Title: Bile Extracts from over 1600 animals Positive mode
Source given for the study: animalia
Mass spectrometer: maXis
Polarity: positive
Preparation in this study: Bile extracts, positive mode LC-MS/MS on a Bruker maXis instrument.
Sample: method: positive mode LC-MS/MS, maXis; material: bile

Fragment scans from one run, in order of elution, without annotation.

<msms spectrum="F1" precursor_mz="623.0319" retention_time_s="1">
<m_z>289.9434 290.9257 291.9403 331.9544 351.9608 353.9571 393.9702 413.9760 415.9746 455.9861 457.9837 475.9933 477.9873 478.9836 540.0062 541.0087 558.0156 623.0325</m_z>
<i>6 5 6 12 10 7 25 17 15 22 6 20 38 5 100 14 35 95</i>
</msms>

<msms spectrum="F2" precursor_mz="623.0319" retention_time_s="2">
<m_z>289.9415 291.9347 329.9603 331.9541 351.9575 373.9613 393.9699 413.9774 415.9720 455.9847 457.9873 475.9923 477.9883 478.9853 540.0045 541.0060 558.0156 623.0323</m_z>
<i>8 5 6 13 8 5 25 17 13 22 6 23 40 5 100 13 36 92</i>
</msms>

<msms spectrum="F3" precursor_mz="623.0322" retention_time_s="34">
<m_z>289.9457 329.9579 331.9513 333.9492 351.9598 373.9659 393.9676 395.9724 413.9779 415.9745 455.9864 457.9845 475.9944 477.9865 540.0063 541.0134 558.0189 623.0333</m_z>
<i>9 4 12 6 7 4 23 5 10 14 18 7 24 37 100 10 36 85</i>
</msms>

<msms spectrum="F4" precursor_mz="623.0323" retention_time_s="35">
<m_z>125.9938 269.9362 289.9426 290.9296 331.9524 351.9593 373.9660 393.9724 413.9775 415.9715 455.9861 457.9838 475.9946 477.9874 540.0068 541.0086 558.0175 623.0322</m_z>
<i>6 6 7 6 15 8 7 26 17 16 19 8 27 42 100 15 38 94</i>
</msms>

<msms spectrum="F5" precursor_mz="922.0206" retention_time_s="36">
<m_z>245.0562 258.0858 258.1103 280.0757 348.0768 402.1649 474.9408 503.0571 565.9482 790.0019 922.0170</m_z>
<i>2 2 3 2 2 3 3 2 2 3 100</i>
</msms>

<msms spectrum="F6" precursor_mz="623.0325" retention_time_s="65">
<m_z>125.9926 269.9329 287.9474 289.9445 331.9550 333.9512 351.9611 393.9722 413.9734 415.9742 455.9875 457.9841 475.9960 477.9904 540.0058 541.0079 558.0178 623.0315</m_z>
<i>5 5 5 7 13 5 9 25 16 14 20 7 22 41 100 12 35 90</i>
</msms>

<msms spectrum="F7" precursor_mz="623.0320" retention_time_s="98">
<m_z>289.9413 291.9375 329.9551 331.9538 351.9578 353.9523 393.9711 395.9659 413.9733 415.9732 455.9890 457.9815 475.9960 477.9888 540.0057 541.0071 558.0172 623.0325</m_z>
<i>8 5 6 12 9 5 23 5 15 17 21 6 22 41 100 13 35 91</i>
</msms>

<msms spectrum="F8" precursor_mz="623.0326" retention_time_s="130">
<m_z>269.9358 289.9400 291.9375 331.9539 351.9613 373.9642 393.9688 413.9772 415.9723 455.9857 457.9817 475.9944 477.9901 478.9868 540.0059 541.0074 558.0160 623.0326</m_z>
<i>5 5 5 13 9 6 24 15 13 22 6 23 40 5 100 10 34 85</i>
</msms>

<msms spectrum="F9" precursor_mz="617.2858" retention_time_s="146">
<m_z>155.0820 185.0538 203.0694 217.1224 256.1291 274.1379 282.0722 329.9593 331.9596 393.9548 395.9657 413.9823 415.9727 455.9857 475.9983 477.9755 540.0073 558.0171</m_z>
<i>33 14 12 51 32 54 11 16 15 24 11 15 27 28 26 23 100 37</i>
</msms>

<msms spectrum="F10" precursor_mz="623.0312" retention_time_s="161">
<m_z>287.9511 289.9478 290.9292 291.9405 331.9536 351.9599 373.9568 393.9694 413.9745 415.9732 455.9876 457.9810 475.9899 477.9905 540.0063 541.0076 558.0167 623.0319</m_z>
<i>5 6 6 5 11 11 6 22 17 16 19 8 23 39 100 12 34 83</i>
</msms>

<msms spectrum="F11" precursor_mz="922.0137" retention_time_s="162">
<m_z>257.1292 279.0995 300.9847 301.0708 302.0811 303.0579 342.1083 463.2394 466.1396 502.2105 545.1958 633.0544 643.9799 677.9775 789.9758 840.2819 922.0155</m_z>
<i>2 2 3 37 6 4 2 2 2 2 2 2 3 3 4 2 100</i>
</msms>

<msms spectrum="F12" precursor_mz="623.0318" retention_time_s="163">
<m_z>289.9412 291.9400 331.9544 333.9503 351.9595 353.9527 393.9687 413.9771 415.9732 455.9871 457.9850 475.9915 477.9904 478.9874 540.0054 541.0045 558.0167 623.0329</m_z>
<i>6 4 9 5 9 5 21 11 14 20 7 24 41 5 100 10 30 85</i>
</msms>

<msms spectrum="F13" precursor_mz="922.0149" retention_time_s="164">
<m_z>129.0911 255.1004 281.0959 301.0720 301.1376 302.0519 303.0578 399.1242 535.5784 557.2611 714.3059 790.0056 794.7369 803.6667 904.3073 905.3045 922.0178</m_z>
<i>2 2 2 27 2 2 2 2 2 2 2 4 2 1 1 2 100</i>
</msms>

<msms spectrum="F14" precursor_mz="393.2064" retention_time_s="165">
<m_z>107.0838 110.0620 120.0794 141.1037 167.0923 183.1120 216.0918 219.0857 233.0965 240.0725 240.0952 242.0947 252.1133 300.1125 303.1277 326.0931 379.2225 393.2098</m_z>
<i>3 3 8 3 3 6 14 3 4 5 4 3 3 7 3 3 3 100</i>
</msms>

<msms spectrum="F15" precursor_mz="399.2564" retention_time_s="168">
<m_z>110.0725 120.0857 143.1162 155.0655 182.0170 183.1490 203.1014 215.1398 217.1079 229.1021 229.1519 230.1283 230.1604 231.1646 265.1065 294.0762 295.0327 319.1176</m_z>
<i>8 7 21 5 5 8 5 6 5 9 100 8 13 5 5 5 5 5</i>
</msms>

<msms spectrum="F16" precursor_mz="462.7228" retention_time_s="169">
<m_z>110.0740 127.0871 148.0718 155.0874 159.0727 167.0949 177.0790 178.0629 181.0931 195.0857 196.0858 215.1394 256.1296 257.1308 274.1373 275.1425 290.1608 308.1673</m_z>
<i>15 8 9 17 9 29 11 28 8 100 14 18 46 14 49 10 12 29</i>
</msms>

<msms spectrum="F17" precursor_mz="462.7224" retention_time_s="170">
<m_z>110.0703 120.0825 127.0878 155.0862 159.0796 167.0938 178.0631 195.0886 196.0902 201.1165 215.1404 223.1544 256.1292 274.0800 274.1388 308.1622 344.1193 344.1435</m_z>
<i>15 6 8 10 12 35 24 100 8 6 15 5 30 5 23 20 6 6</i>
</msms>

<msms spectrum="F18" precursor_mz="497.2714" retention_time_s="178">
<m_z>101.0708 155.0782 157.1030 167.0827 169.1331 185.0981 212.1026 215.1362 216.1475 229.1517 272.1625 283.1715 285.1530 326.2032 329.1868 426.1964 426.2337 427.2293</m_z>
<i>16 26 15 22 15 13 33 100 26 11 38 15 38 13 11 22 38 12</i>
</msms>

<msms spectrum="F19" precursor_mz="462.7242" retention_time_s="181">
<m_z>110.0709 120.0657 122.0723 150.0676 155.0818 159.0760 167.0940 178.0613 195.0872 196.0924 223.1555 229.1213 256.0924 256.1277 263.1486 274.1394 308.1682 423.1978</m_z>
<i>24 10 7 5 16 20 26 29 100 13 7 5 5 35 7 36 17 9</i>
</msms>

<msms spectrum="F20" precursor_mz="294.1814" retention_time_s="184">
<m_z>101.1095 110.0696 120.0824 129.1029 157.0741 164.0719 166.0854 175.0865 186.1288 197.0871 197.1252 217.1278 226.1557 240.1373 254.1342 263.1350 264.1404 266.0638</m_z>
<i>6 6 14 51 6 8 7 7 8 8 8 7 36 7 6 100 30 7</i>
</msms>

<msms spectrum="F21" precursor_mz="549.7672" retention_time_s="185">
<m_z>120.0821 143.1194 155.0812 187.1071 188.1079 212.1011 225.0972 226.1059 229.1570 235.1075 256.1282 274.1428 327.1275 328.1111 338.1348 338.1871 339.1910 548.2563</m_z>
<i>13 6 9 100 10 9 43 7 8 7 7 12 15 6 9 24 7 6</i>
</msms>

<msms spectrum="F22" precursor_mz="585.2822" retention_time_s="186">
<m_z>110.0718 120.0832 187.1080 188.1099 212.0998 223.1614 250.1234 260.1238 278.1250 288.1515 296.1342 297.1404 298.1236 327.1294 328.1009 381.2350 409.2171 558.2051</m_z>
<i>5 5 100 9 4 2 2 3 7 6 20 6 2 5 2 5 14 2</i>
</msms>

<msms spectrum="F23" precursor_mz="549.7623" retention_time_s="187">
<m_z>120.0791 136.0796 143.1205 155.0808 167.0882 187.1074 188.1094 195.0889 208.0689 212.1010 225.0995 251.1514 256.1262 274.1405 275.1418 327.1351 338.1786 478.2715</m_z>
<i>11 6 9 10 6 100 10 8 8 8 60 9 11 24 6 16 27 9</i>
</msms>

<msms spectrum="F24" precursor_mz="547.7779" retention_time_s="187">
<m_z>110.0723 120.0839 159.0734 177.0893 187.1083 188.1066 195.0938 197.1006 201.1289 212.1044 225.0966 256.1304 274.1348 275.1392 288.1606 308.1665 338.1801 474.1852</m_z>
<i>16 14 10 9 100 10 16 16 12 10 31 20 17 9 9 14 21 9</i>
</msms>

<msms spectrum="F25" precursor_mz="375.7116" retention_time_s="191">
<m_z>119.0518 120.0793 129.1023 136.0758 137.0779 190.1225 191.1259 217.1386 226.1537 235.1444 236.1409 257.0976 263.1392 264.1441 265.1403</m_z>
<i>6 6 24 100 7 4 3 3 17 34 3 3 69 9 3</i>
</msms>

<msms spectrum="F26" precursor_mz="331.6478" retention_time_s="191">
<m_z>110.0723 114.0550 120.0804 121.0818 129.1033 149.0643 162.0950 166.0603 190.0970 193.0732 207.1191 208.1272 235.1162 236.1169 257.1288 258.1358 285.1319 286.1379</m_z>
<i>41 6 100 5 10 13 11 27 7 5 21 6 65 9 11 5 12 6</i>
</msms>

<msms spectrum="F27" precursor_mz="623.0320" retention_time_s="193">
<m_z>125.9922 287.9456 289.9449 331.9531 333.9473 351.9572 393.9697 395.9655 413.9758 415.9725 455.9874 457.9828 475.9946 477.9894 540.0045 541.0089 558.0151 623.0320</m_z>
<i>6 5 7 14 5 9 24 6 14 15 22 8 24 41 100 15 32 94</i>
</msms>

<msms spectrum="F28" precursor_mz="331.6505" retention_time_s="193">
<m_z>103.0559 110.0714 120.0367 120.0808 121.0866 149.0582 162.1031 166.0643 167.0672 187.1085 207.1220 208.1202 235.1190 236.0848 236.1256 257.1401 281.1144 285.1386</m_z>
<i>10 33 5 100 19 5 10 23 5 7 26 5 53 5 11 21 5 11</i>
</msms>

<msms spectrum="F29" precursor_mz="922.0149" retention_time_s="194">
<m_z>137.0701 229.1550 245.1294 259.1371 274.1375 301.1153 417.0747 439.1432 443.1429 455.2338 565.9550 712.2821 723.5783 775.9421 789.9646 790.0100 832.1730 922.0112</m_z>
<i>2 3 2 2 3 2 2 2 2 2 2 2 2 2 2 4 3 100</i>
</msms>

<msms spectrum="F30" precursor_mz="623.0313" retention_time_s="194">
<m_z>289.9441 290.9242 331.9530 333.9474 349.9656 351.9603 393.9704 413.9768 415.9693 455.9853 457.9744 475.9922 477.9888 478.9792 540.0069 541.0060 558.0157 623.0339</m_z>
<i>9 5 15 5 4 11 21 17 15 21 5 22 39 4 100 12 32 81</i>
</msms>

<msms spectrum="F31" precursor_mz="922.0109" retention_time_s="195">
<m_z>98.9229 263.1294 270.1000 279.1341 380.1376 411.1614 421.2098 453.9252 457.1846 551.6143 560.6435 573.1771 605.2097 677.9713 766.2936 789.9686 792.2266 922.0144</m_z>
<i>2 2 2 2 2 2 2 2 3 2 2 2 2 2 2 2 2 100</i>
</msms>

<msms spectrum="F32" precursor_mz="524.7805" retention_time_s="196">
<m_z>120.0849 136.0744 159.0929 171.1480 172.1548 175.1189 199.1427 200.1458 201.1264 228.1287 229.1066 229.1516 256.1432 261.1217 269.1238 284.1332 362.1973 404.2228</m_z>
<i>11 57 12 100 11 35 71 8 11 8 14 41 23 9 9 13 10 19</i>
</msms>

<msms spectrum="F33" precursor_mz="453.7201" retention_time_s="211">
<m_z>110.0696 120.0613 155.0824 159.0730 167.0917 178.0633 179.0643 195.0880 196.0874 223.1557 229.1506 235.1512 256.1304 257.1404 263.1496 274.1333 275.1360 308.1706</m_z>
<i>40 11 15 39 47 58 10 100 17 25 22 19 33 11 21 25 10 15</i>
</msms>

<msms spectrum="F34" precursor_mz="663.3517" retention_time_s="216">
<m_z>136.0767 171.1467 183.1469 188.0722 199.1447 205.0941 211.1472 229.1304 229.1557 302.1478 303.1435 304.1451 326.1671 362.2158 439.2591 465.2121 484.3180 622.0211</m_z>
<i>18 16 5 6 15 11 5 5 13 100 11 5 17 4 6 7 7 5</i>
</msms>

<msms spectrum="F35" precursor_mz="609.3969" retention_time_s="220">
<m_z>143.1186 171.1097 183.1489 184.1561 211.1443 229.1542 230.1545 268.1660 269.1707 342.2371 381.2480 439.2895</m_z>
<i>6 4 20 2 15 100 14 15 4 3 4 8</i>
</msms>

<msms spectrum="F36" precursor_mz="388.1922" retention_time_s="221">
<m_z>103.0524 110.0722 120.0813 121.0852 138.0682 162.1030 166.0615 207.1251 208.1281 235.1186 236.1143 247.1279 257.1396 285.1110 285.1337 364.1783 382.1411 382.1946</m_z>
<i>10 29 100 9 8 8 36 27 7 93 14 7 13 7 8 8 7 12</i>
</msms>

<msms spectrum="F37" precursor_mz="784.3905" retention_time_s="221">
<m_z>169.1327 183.1504 184.0736 187.1060 195.1087 197.1259 217.0870 231.0950 232.0966 330.1820 358.1585 358.1929 413.1255 427.2234 455.2345 457.2254 526.2964 554.3050</m_z>
<i>60 7 18 6 5 17 5 100 10 5 5 6 6 9 5 5 7 7</i>
</msms>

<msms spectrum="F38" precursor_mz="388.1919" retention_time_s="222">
<m_z>110.0727 120.0828 121.0824 132.0983 138.0674 166.0427 166.0748 207.1263 229.1118 231.1115 235.1180 236.1377 257.1472 285.1388 327.0814 338.2035 382.1282 382.1710</m_z>
<i>32 100 8 5 6 5 7 18 5 9 53 6 11 9 8 5 7 6</i>
</msms>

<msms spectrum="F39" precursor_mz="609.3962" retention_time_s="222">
<m_z>120.0855 143.1191 159.1157 171.1099 183.0899 183.1503 184.0782 185.1249 197.1263 211.1438 213.1444 229.1551 230.1568 268.1651 353.2606 359.1415 381.2568 439.2915</m_z>
<i>4 11 4 12 4 32 7 4 4 11 5 100 12 28 5 4 6 5</i>
</msms>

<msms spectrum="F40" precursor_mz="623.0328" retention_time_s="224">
<m_z>287.9491 289.9416 331.9526 351.9568 353.9577 373.9617 393.9719 413.9743 415.9719 455.9885 457.9770 475.9937 477.9878 478.9822 540.0057 541.0089 558.0200 623.0310</m_z>
<i>6 7 15 8 5 7 23 14 14 19 7 24 43 6 100 12 33 90</i>
</msms>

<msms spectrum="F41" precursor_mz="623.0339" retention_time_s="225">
<m_z>287.9466 289.9445 329.9594 331.9533 351.9589 373.9661 393.9693 413.9731 415.9711 455.9874 457.9840 475.9947 477.9901 478.9833 540.0062 541.0074 558.0177 623.0314</m_z>
<i>5 8 5 13 12 5 24 16 14 23 6 22 40 6 100 11 36 89</i>
</msms>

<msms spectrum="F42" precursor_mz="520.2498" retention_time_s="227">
<m_z>110.0584 110.0726 120.0752 136.0753 137.0820 166.0627 176.1120 193.1037 235.1231 237.1225 238.1189 257.1394 265.1241 285.1385 382.1666 395.2102 396.2909 400.1481</m_z>
<i>11 18 11 48 13 9 9 10 31 100 16 12 10 14 23 11 13 12</i>
</msms>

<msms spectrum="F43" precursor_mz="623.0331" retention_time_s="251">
<m_z>289.9433 331.9547 333.9489 351.9583 373.9582 393.9686 413.9764 415.9731 455.9871 457.9814 475.9930 477.9873 478.9879 540.0063 541.0096 558.0161 559.0245 623.0304</m_z>
<i>8 13 5 7 5 22 14 15 20 6 22 39 5 100 12 33 4 92</i>
</msms>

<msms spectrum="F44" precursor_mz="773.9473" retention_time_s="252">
<m_z>319.2409 337.2506 338.2553 462.2657 463.2693 464.2662 480.2764 481.2798 482.2766 498.2873 499.2907 500.2886 516.2976 517.3010</m_z>
<i>3 16 4 100 30 9 43 13 4 29 9 3 10 3</i>
</msms>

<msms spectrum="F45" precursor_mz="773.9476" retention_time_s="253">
<m_z>319.2408 337.2516 338.2546 462.2660 463.2695 464.2662 480.2764 481.2809 482.2777 498.2875 499.2908 500.2894 516.2968 517.3012</m_z>
<i>3 16 5 100 31 9 46 14 4 29 8 3 11 3</i>
</msms>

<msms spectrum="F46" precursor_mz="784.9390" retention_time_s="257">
<m_z>184.0741 337.2497 395.2546 413.2624 462.2671 463.2684 464.2660 480.2760 481.2787 498.2875 499.2882 502.2596 516.3037 520.2679 521.2800 538.2790 539.2836 540.2825</m_z>
<i>13 21 6 6 94 29 9 39 13 20 6 9 10 20 6 100 33 12</i>
</msms>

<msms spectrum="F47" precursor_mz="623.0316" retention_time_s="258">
<m_z>289.9415 290.9282 331.9540 351.9603 353.9561 393.9696 413.9740 415.9726 455.9849 457.9835 475.9930 477.9875 478.9857 540.0060 541.0104 558.0147 559.0176 623.0311</m_z>
<i>5 4 11 8 5 20 13 15 17 5 20 37 5 95 12 33 4 100</i>
</msms>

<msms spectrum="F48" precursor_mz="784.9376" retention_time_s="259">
<m_z>184.0728 337.2518 338.2509 413.2647 462.2667 463.2724 464.2727 480.2734 481.2820 498.2915 499.2974 502.2616 516.3024 520.2702 521.2693 538.2817 539.2814 540.2840</m_z>
<i>34 12 6 10 89 25 10 41 13 23 8 11 10 23 7 100 26 10</i>
</msms>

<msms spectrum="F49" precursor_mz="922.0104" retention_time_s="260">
<m_z>184.0757 283.2235 295.1988 303.1502 338.2472 462.1909 462.2707 463.2672 479.2528 480.2528 480.2754 538.2890 554.2528 677.9711 700.3470 790.0043 808.0435 922.0128</m_z>
<i>5 3 2 2 2 2 13 4 3 4 5 3 3 3 2 2 2 100</i>
</msms>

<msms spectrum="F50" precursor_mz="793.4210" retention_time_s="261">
<m_z>184.0660 209.1343 337.2537 338.2577 462.1713 462.2041 462.2683 463.2729 480.2719 481.2705 498.2892 516.2897 520.2741 538.2764 539.2923 540.2849 554.2556 560.2635</m_z>
<i>10 10 25 15 10 20 100 25 26 23 15 12 17 73 11 9 25 22</i>
</msms>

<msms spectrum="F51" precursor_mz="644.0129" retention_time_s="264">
<m_z>145.0944 190.9468 213.9716 222.0300 225.1358 255.2132 285.2604 395.2950 415.3198 462.2552 552.1812 554.1213 554.2488 555.2466 556.2464 572.2117 572.2487 644.0120</m_z>
<i>8 11 9 8 12 9 11 13 13 8 10 11 100 30 14 9 19 10</i>
</msms>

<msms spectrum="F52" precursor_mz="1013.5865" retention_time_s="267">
<m_z>126.0229 213.1649 285.2609 337.2510 462.2683 463.2654 464.2656 478.2167 480.2782 481.2874 482.2938 498.2971 499.2999 519.2841 520.2709 538.2826 542.2606 560.2532</m_z>
<i>7 6 6 23 100 34 12 6 42 18 6 24 8 6 20 14 6 8</i>
</msms>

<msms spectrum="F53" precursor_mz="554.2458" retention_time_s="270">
<m_z>126.0179 159.1196 184.0710 199.1489 227.1778 235.1113 241.1819 271.1091 316.1869 317.2353 413.2715 453.2935 502.2528 518.2236 536.2408 537.2310 538.2396 554.2428</m_z>
<i>7 7 80 7 7 6 6 6 7 6 13 6 10 12 26 7 6 100</i>
</msms>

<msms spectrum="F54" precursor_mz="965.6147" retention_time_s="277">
<m_z>227.1433 319.2394 337.2505 338.2557 412.2820 413.2876 414.2893 430.1959 430.2937 431.2975 432.2973 448.3059 449.3046 464.2825 465.2857 466.3160 467.3134 482.2942</m_z>
<i>2 4 22 3 100 27 5 3 65 19 3 21 7 25 9 21 4 4</i>
</msms>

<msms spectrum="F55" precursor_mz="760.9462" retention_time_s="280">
<m_z>147.9997 184.0729 339.2696 464.2805 465.2851 466.2801 482.2902 483.2971 484.2934 486.2629 487.2700 500.2996 504.2757 505.2778 506.2651 522.2831 523.2831 524.2839</m_z>
<i>3 20 4 100 36 11 16 5 2 26 6 4 22 6 2 68 18 5</i>
</msms>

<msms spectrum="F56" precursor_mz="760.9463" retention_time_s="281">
<m_z>148.0090 184.0727 339.2642 464.2816 465.2863 466.2798 467.2836 482.2920 483.2973 486.2644 487.2626 488.2677 500.3062 504.2744 505.2758 522.2843 523.2880 524.2849</m_z>
<i>3 31 4 100 30 7 3 15 4 28 6 3 4 24 10 61 17 6</i>
</msms>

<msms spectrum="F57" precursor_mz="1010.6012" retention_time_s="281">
<m_z>462.2730 464.2816 465.2846 466.2848 480.2774 482.2924 483.2939 484.2868 486.2746 500.3007 501.3067 504.2744 522.2840 523.2869 524.2906 999.6057 1000.6057</m_z>
<i>3 100 28 11 2 41 9 3 2 16 4 5 55 13 6 4 4</i>
</msms>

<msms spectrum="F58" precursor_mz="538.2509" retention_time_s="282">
<m_z>95.0899 148.0065 176.1501 184.0660 215.1818 359.2454 399.3323 464.2865 502.2337 503.2359 518.1595 518.1929 520.2452 521.2482 522.1754 522.2437 536.2447 538.2513</m_z>
<i>1 3 1 1 1 1 1 2 9 2 1 2 17 5 1 3 1 100</i>
</msms>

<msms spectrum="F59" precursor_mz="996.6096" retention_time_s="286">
<m_z>285.2562 286.2589 339.2673 464.2809 465.2844 466.2824 482.2910 483.2957 500.3016 501.3056</m_z>
<i>17 4 4 100 28 7 16 5 11 3</i>
</msms>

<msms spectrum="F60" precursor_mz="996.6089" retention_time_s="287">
<m_z>285.2574 339.2671 464.2810 465.2851 466.2819 482.2908 483.2921 500.3020 501.3065</m_z>
<i>4 4 100 26 6 16 4 11 3</i>
</msms>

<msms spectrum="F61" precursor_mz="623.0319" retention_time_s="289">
<m_z>289.9447 331.9533 333.9483 351.9574 393.9674 395.9653 413.9744 415.9735 455.9892 457.9829 475.9908 477.9904 478.9931 540.0066 541.0046 558.0165 559.0225 623.0312</m_z>
<i>8 14 6 10 25 6 14 14 22 8 27 45 6 100 13 42 5 92</i>
</msms>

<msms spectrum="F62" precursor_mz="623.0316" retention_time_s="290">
<m_z>269.9372 289.9435 290.9288 291.9373 331.9562 351.9596 393.9705 395.9646 413.9791 415.9671 455.9876 457.9785 475.9936 477.9886 540.0068 541.0039 558.0156 623.0322</m_z>
<i>6 8 5 6 13 9 26 5 13 17 24 7 28 49 100 11 34 95</i>
</msms>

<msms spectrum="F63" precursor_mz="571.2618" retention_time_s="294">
<m_z>95.0838 142.9422 184.0613 439.3103 457.3340 458.3245 471.2738 473.2911 475.3423 476.3423 491.3008 535.2297 536.2236 553.1631 553.2465 554.2438 555.2556 571.2636</m_z>
<i>2 2 2 2 5 2 2 3 17 4 2 4 2 2 15 6 2 100</i>
</msms>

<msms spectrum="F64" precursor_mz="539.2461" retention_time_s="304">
<m_z>104.1067 148.0058 184.0733 185.0776 187.1499 189.1610 190.9570 201.1700 208.9670 213.9702 233.1542 253.1975 413.2523 439.3120 457.3347 459.3504 520.3352 537.3425</m_z>
<i>16 11 100 13 8 11 11 10 8 7 13 9 8 11 9 8 9 6</i>
</msms>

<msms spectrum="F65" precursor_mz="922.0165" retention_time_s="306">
<m_z>414.2993 415.2946 470.2884 472.3029 473.3034 474.3093 922.0158</m_z>
<i>4 2 3 100 24 4 14</i>
</msms>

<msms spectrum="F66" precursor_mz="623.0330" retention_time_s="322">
<m_z>204.9738 287.9448 289.9402 331.9533 351.9586 353.9551 393.9694 413.9749 415.9693 455.9857 457.9857 475.9952 477.9884 540.0043 541.0039 558.0158 559.0231 623.0306</m_z>
<i>7 6 8 14 9 5 25 16 17 21 9 21 39 100 13 36 5 98</i>
</msms>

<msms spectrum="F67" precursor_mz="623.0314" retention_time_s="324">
<m_z>125.9924 289.9420 331.9552 333.9458 351.9576 393.9730 395.9666 413.9745 415.9679 455.9897 457.9857 475.9957 477.9874 478.9889 540.0059 541.0059 558.0162 623.0344</m_z>
<i>7 7 10 5 10 21 8 15 14 20 8 28 37 7 96 12 35 100</i>
</msms>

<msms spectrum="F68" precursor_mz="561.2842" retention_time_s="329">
<m_z>109.1000 121.0905 124.9952 135.1165 142.9384 144.9427 160.9189 175.1505 184.0718 203.1783 227.1715 255.2006 365.3185 441.2989 441.3406 461.3162 555.2739 561.2812</m_z>
<i>4 3 3 3 59 5 3 4 8 5 3 4 4 3 4 4 4 100</i>
</msms>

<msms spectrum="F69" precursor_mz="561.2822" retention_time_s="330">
<m_z>104.1092 123.1144 142.9391 147.1078 159.1063 161.0898 184.0689 185.0766 201.1439 223.2042 283.2424 365.2328 367.3344 441.3412 455.2769 462.3226 546.3589 561.2853</m_z>
<i>18 5 76 9 7 5 37 8 5 7 7 7 10 9 5 5 6 100</i>
</msms>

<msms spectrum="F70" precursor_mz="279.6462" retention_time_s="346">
<m_z>95.0876 104.1090 112.9920 125.0004 149.0100 167.0270 181.0244 184.0728 185.0724 190.9613 198.9659 210.9691 216.9444 216.9765 228.9795 233.1211 240.1023 244.0263</m_z>
<i>10 21 10 13 18 17 11 100 16 22 13 11 13 18 21 9 9 15</i>
</msms>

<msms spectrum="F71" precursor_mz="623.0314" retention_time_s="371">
<m_z>184.0720 269.9370 290.9289 331.9584 351.9595 353.9564 393.9671 395.9593 413.9775 415.9739 455.9857 475.9934 477.9885 478.9739 540.0027 541.0065 558.0159 623.0293</m_z>
<i>20 6 6 12 12 6 24 6 21 15 16 27 37 6 95 16 30 100</i>
</msms>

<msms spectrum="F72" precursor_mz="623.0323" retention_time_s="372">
<m_z>184.0745 289.9413 331.9564 351.9600 393.9677 395.9714 413.9771 415.9726 455.9846 457.9888 475.9944 477.9893 478.9931 540.0046 540.9781 541.0168 558.0153 623.0323</m_z>
<i>20 6 12 13 20 8 14 16 16 6 31 35 8 100 7 12 32 94</i>
</msms>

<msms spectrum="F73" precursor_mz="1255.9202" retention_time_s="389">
<m_z>104.1039 184.0731 185.0765 524.2699 524.3684 525.3660 546.3210 546.3651 728.5166 729.5322 732.5532 733.5595 754.4534 754.5392 755.5358 780.5502 786.5988 1255.9269</m_z>
<i>10 100 11 5 45 11 6 5 5 6 40 15 5 11 7 5 4 12</i>
</msms>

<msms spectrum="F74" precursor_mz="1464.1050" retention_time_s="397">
<m_z>184.0727 185.0781 706.5378 707.5136 707.5458 728.5218 729.4996 732.4277 732.5572 733.5598 734.5646 754.5345 755.5334 758.5457 759.5740 760.5868 1462.1262 1464.1001</m_z>
<i>100 5 11 5 5 7 6 8 73 37 10 12 7 10 7 6 4 35</i>
</msms>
